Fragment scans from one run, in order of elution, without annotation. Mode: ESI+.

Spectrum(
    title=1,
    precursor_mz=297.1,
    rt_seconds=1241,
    Mz=np.array([132.0,178.1,225.1,251.0,269.1,279.2]),
    intensity=np.array([14,6,7,100,35,13])
)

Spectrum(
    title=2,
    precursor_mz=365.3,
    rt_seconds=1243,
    Mz=np.array([167.1,179.0,180.9,193.2,195.0,202.9,209.3,210.9,223.1,235.0,237.0,239.2,251.2,253.0,263.2,264.9,277.0,293.1,303.2,305.2,307.1,310.9,319.2,320.3,321.2,323.3,329.2,337.1,347.2,365.1]),
    intensity=np.array([3,4,3,5,3,4,3,3,3,7,4,4,12,5,4,7,21,27,11,23,27,6,46,10,9,4,13,42,100,5])
)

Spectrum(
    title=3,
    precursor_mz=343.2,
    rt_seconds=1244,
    Mz=np.array([240.2,282.2,297.1,325.2]),
    intensity=np.array([6,57,100,13])
)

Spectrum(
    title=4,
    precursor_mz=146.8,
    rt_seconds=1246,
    Mz=np.array([104.9,105.8,119.0,126.1,130.9,146.9]),
    intensity=np.array([15,100,17,3,3,9])
)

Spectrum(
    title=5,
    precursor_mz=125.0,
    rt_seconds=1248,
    Mz=np.array([68.8,80.8,82.9,96.8,106.9,124.9]),
    intensity=np.array([9,11,14,56,100,13])
)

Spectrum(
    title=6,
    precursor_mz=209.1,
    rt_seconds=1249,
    Mz=np.array([94.9,106.9,108.9,110.9,112.9,121.0,124.9,133.0,135.0,136.9,138.9,147.1,148.9,151.0,153.0,163.0,165.0,166.9,167.9,173.0,177.1,181.1,187.9,191.0,193.0,193.9,209.1]),
    intensity=np.array([5,5,7,4,7,9,6,8,25,6,6,4,20,23,20,15,4,15,23,5,5,12,3,100,35,4,7])
)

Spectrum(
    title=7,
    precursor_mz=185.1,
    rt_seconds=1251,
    Mz=np.array([80.8,83.0,84.8,96.9,106.9,111.0,114.8,121.1,124.9,125.9,126.8,129.0,131.0,138.9,140.1,141.0,143.2,143.9,149.0,157.1,158.1,167.0,168.8,170.1,185.1]),
    intensity=np.array([3,4,7,13,3,13,3,19,9,3,16,4,5,72,6,7,8,20,25,56,6,100,5,19,11])
)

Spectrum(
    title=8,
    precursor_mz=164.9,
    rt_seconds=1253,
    Mz=np.array([80.9,83.0,94.9,104.9,106.9,109.0,118.9,121.0,121.9,122.9,123.9,136.0,137.0,144.2,146.9,165.0]),
    intensity=np.array([8,3,20,6,34,44,15,26,4,100,4,6,51,10,89,3])
)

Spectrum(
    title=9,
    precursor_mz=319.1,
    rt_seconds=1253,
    Mz=np.array([163.0,174.9,177.1,186.9,187.9,201.1,208.8,223.2,226.3,235.1,243.1,248.1,249.2,255.1,256.2,257.1,259.3,261.0,273.0,277.1,282.4,283.2,291.1,301.1,318.9]),
    intensity=np.array([7,3,3,31,26,4,5,4,5,5,4,6,10,100,3,13,8,37,9,8,5,4,9,49,5])
)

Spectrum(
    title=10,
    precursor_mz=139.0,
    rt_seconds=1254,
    Mz=np.array([68.9,78.7,80.9,92.9,94.9,96.8,97.8,111.0,121.0,138.9]),
    intensity=np.array([5,3,5,12,16,50,12,19,100,21])
)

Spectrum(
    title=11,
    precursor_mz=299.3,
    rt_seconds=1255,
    Mz=np.array([99.0,99.9,117.0,123.1,135.1,162.9,171.0,185.1,186.4,196.2,197.0,200.1,211.2,214.2,221.1,225.2,227.0,236.6,237.9,239.1,240.2,241.1,249.5,252.2,253.1,254.2,255.1,256.0,257.2,258.0,263.1,264.9,268.3,271.2,281.0,282.2]),
    intensity=np.array([39,10,8,6,6,6,9,7,6,6,11,6,21,6,7,9,6,6,33,10,10,12,10,8,36,32,9,9,11,6,13,5,95,67,100,30])
)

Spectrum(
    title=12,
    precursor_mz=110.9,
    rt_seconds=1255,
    Mz=np.array([68.9,82.9,90.3,90.9,92.8,99.4,110.9]),
    intensity=np.array([20,8,100,4,14,11,13])
)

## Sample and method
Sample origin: Withania somnifera
Acquired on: LTQ XL
Preparation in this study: Plant material and supplements extracted; some extracts fractionated by water-methanol steps; analysed by LC-MS/MS on an LTQ XL.
Material: root extract
Data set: Analysis of botanicals and botanical supplements by LC-MS/MS-based molecular networking: approaches for annotating plant metabolites and authentication
